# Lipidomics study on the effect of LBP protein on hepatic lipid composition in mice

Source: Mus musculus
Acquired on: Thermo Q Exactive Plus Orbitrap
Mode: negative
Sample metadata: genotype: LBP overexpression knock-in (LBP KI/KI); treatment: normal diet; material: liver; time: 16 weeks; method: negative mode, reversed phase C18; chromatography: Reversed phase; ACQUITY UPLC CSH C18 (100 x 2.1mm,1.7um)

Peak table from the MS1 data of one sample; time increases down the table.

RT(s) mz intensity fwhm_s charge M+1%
803 534.826 4.3e4 72 - -
804 842.668 2.4e5 7 1 47
804 764.502 2.3e5 6 - -
804 682.595 1.4e5 7 1 54
804 924.575 1.1e5 7 - -
804 588.688 1.1e5 25 - -
804 672.567 9.4e4 6 - -
804 586.685 7.0e4 23 - -
804 874.696 6.4e4 6 - -
804 502.847 5.0e4 44 - -
804 682.815 4.3e4 27 - -
804 540.901 3.9e4 11 - -
806 322.902 1.5e5 165 - -
806 521.910 6.3e4 70 - -
806 648.850 6.1e4 59 - -
806 284.193 4.4e4 36 - -
807 640.837 1.0e5 61 - -
807 500.849 7.0e4 57 - -
807 770.795 4.9e4 32 - -
807 570.835 4.3e4 32 - -
807 526.848 4.2e4 10 - -
807 223.976 4.1e4 66 - -
807 365.884 4.0e4 28 - -
809 668.572 1.1e5 6 - -
809 550.859 5.2e4 109 - -
809 208.063 4.3e4 54 - -
810 726.555 1.8e5 7 1 53
811 872.633 8.5e4 10 - -
811 430.859 4.4e4 135 - -
811 294.177 4.0e4 25 - -
811 262.136 3.8e4 8 - -
813 294.951 1.6e5 273 - -
813 1125.618 9.6e4 7 1 49
813 1141.589 8.4e4 8 1 57
813 429.874 3.9e4 58 - -
813 324.252 3.7e4 10 - -
814 1131.634 2.5e5 8 1 61
814 917.645 2.1e5 8 1 55
814 985.632 1.9e5 7 1 49
814 1199.621 1.4e5 7 1 71
814 1057.630 1.2e5 7 - -
814 989.644 1.2e5 7 1 60
814 1053.620 1.1e5 7 1 57
814 941.592 1.1e5 6 - -
814 1073.603 1.1e5 7 - -
814 1005.615 9.6e4 7 1 61
814 876.675 8.2e4 6 - -
814 911.650 8.2e4 6 - -
814 799.663 7.7e4 6 - -
814 214.922 7.5e4 7 - -
814 1001.614 6.7e4 7 1 48
814 944.658 6.5e4 6 - -
814 1011.635 6.3e4 7 - -
814 1009.580 5.2e4 6 - -
814 1209.577 4.8e4 5 - -
814 301.544 4.8e4 14 - -
814 257.210 4.3e4 51 - -
814 297.169 4.2e4 30 - -
814 266.019 4.1e4 11 - -
814 299.221 4.1e4 44 - -
814 230.047 3.7e4 18 - -
814 572.174 3.7e4 23 - -
815 1121.606 8.0e4 8 1 62
815 493.239 6.4e4 12 - -
815 406.878 5.6e4 112 - -
815 201.939 4.8e4 55 - -
815 233.929 4.3e4 40 - -
815 203.091 4.3e4 15 - -
815 973.667 4.0e4 7 - -
817 395.891 8.6e4 96 - -
817 420.903 6.5e4 162 - -
817 363.940 5.2e4 126 - -
817 256.861 4.0e4 43 - -
817 323.184 3.9e4 10 - -
817 231.122 3.8e4 8 - -
818 872.678 1.8e5 7 1 63
818 503.878 1.4e5 174 - -
818 479.865 6.6e4 22 - -
818 396.890 6.1e4 68 - -
818 379.919 4.7e4 101 - -
818 325.904 4.1e4 88 - -
819 245.101 4.3e4 40 - -
819 264.765 3.7e4 7 - -
821 574.847 3.9e4 7 - -
822 914.681 5.8e4 6 - -
822 454.844 5.7e4 23 - -
822 395.905 4.3e4 168 - -
822 570.835 4.1e4 7 - -
822 827.386 3.8e4 11 - -
824 214.992 4.1e4 18 - -
824 374.831 4.1e4 39 - -
825 388.871 9.9e4 249 - -
825 240.927 9.8e4 115 - -
825 312.873 5.1e4 168 - -
826 592.833 1.1e5 155 - -
826 726.537 8.1e4 6 - -
826 740.843 5.4e4 55 - -
828 760.603 2.2e5 7 - -
828 705.593 2.1e5 7 - -
828 524.845 1.2e5 153 - -
828 728.535 9.9e4 6 - -
828 791.532 8.9e4 6 - -
828 401.923 7.7e4 109 - -
828 244.886 6.5e4 58 - -
828 214.952 5.3e4 32 - -
828 330.865 4.2e4 95 - -
828 700.478 3.8e4 55 - -
828 766.783 3.7e4 11 - -
829 436.875 1.7e5 173 - -
829 504.862 1.5e5 172 - -
829 698.626 1.5e5 7 - -
829 780.533 1.4e5 10 - -
829 390.890 1.2e5 144 - -
829 400.906 1.1e5 172 - -
829 588.821 1.0e5 140 - -
829 300.900 1.0e5 42 - -
829 656.811 7.6e4 27 - -
829 215.024 5.9e4 59 - -
829 511.849 5.8e4 100 - -
829 536.819 5.4e4 12 - -
829 380.861 5.4e4 104 - -
829 493.850 5.2e4 15 - -
829 712.834 4.9e4 80 - -
829 482.872 4.7e4 31 - -
829 436.892 4.6e4 33 - -
829 231.003 4.3e4 56 - -
829 854.825 4.0e4 18 - -
829 248.951 4.0e4 18 - -
829 638.822 4.0e4 45 - -
829 275.148 3.8e4 10 - -
829 499.326 3.8e4 29 - -
831 708.824 9.4e4 37 - -
831 718.851 9.3e4 165 - -
831 672.856 8.1e4 57 - -
831 393.891 6.1e4 271 - -
831 215.986 5.5e4 14 - -
831 590.819 5.2e4 36 - -
831 392.835 5.1e4 48 - -
831 438.871 4.9e4 146 - -
831 447.906 4.6e4 137 - -
832 734.588 2.5e5 5 1 45
832 598.850 2.3e5 172 - -
832 679.577 2.1e5 7 1 55
832 650.864 1.7e5 146 - -
832 702.520 1.2e5 5 - -
832 301.537 9.6e4 7 - -
832 624.865 9.5e4 104 - -
832 765.517 8.5e4 7 - -
832 566.900 7.5e4 82 - -
832 249.962 5.7e4 129 - -
832 506.858 5.2e4 52 - -
832 448.848 5.2e4 52 - -
832 672.792 5.1e4 107 - -
832 253.143 4.8e4 49 - -
832 426.846 4.6e4 73 - -
832 273.133 3.9e4 40 - -
832 446.829 3.7e4 68 - -
833 510.878 2.7e5 170 - -
833 384.859 2.2e5 176 - -
833 536.880 1.4e5 169 - -
833 724.868 1.3e5 104 - -
833 594.841 8.7e4 16 - -
833 786.839 6.2e4 121 - -
833 540.901 5.7e4 33 - -
833 860.841 5.2e4 22 - -
833 264.764 4.0e4 15 - -
833 658.807 3.7e4 20 - -
835 924.671 1.5e5 7 - -
835 368.887 1.5e5 173 - -
835 301.542 1.4e5 8 - -
835 604.868 1.2e5 104 - -
835 404.926 9.2e4 183 - -
835 498.846 6.8e4 38 - -
835 648.850 5.9e4 52 - -
835 527.867 5.8e4 21 - -
835 472.333 5.7e4 20 - -
835 238.868 5.4e4 49 - -
835 262.136 4.3e4 51 - -
836 846.654 2.5e5 6 1 49
836 938.590 2.0e5 7 1 56
836 778.517 1.2e5 6 - -
836 734.825 8.6e4 85 - -
836 566.834 8.4e4 153 - -
836 262.805 5.3e4 92 - -
836 248.885 4.5e4 96 - -
836 356.920 4.0e4 84 - -
837 861.701 8.4e4 6 - -
837 728.637 5.8e4 6 - -
837 230.047 4.0e4 11 - -
837 203.091 3.8e4 29 - -
839 693.619 2.7e5 7 - -
839 214.949 4.4e4 16 - -
840 332.920 8.5e4 101 - -
840 792.856 8.2e4 27 - -
840 692.851 8.1e4 100 - -
840 368.905 4.8e4 20 - -
841 776.811 6.3e4 44 - -
841 574.847 4.6e4 36 - -
841 318.869 4.5e4 19 - -
841 479.865 4.3e4 33 - -
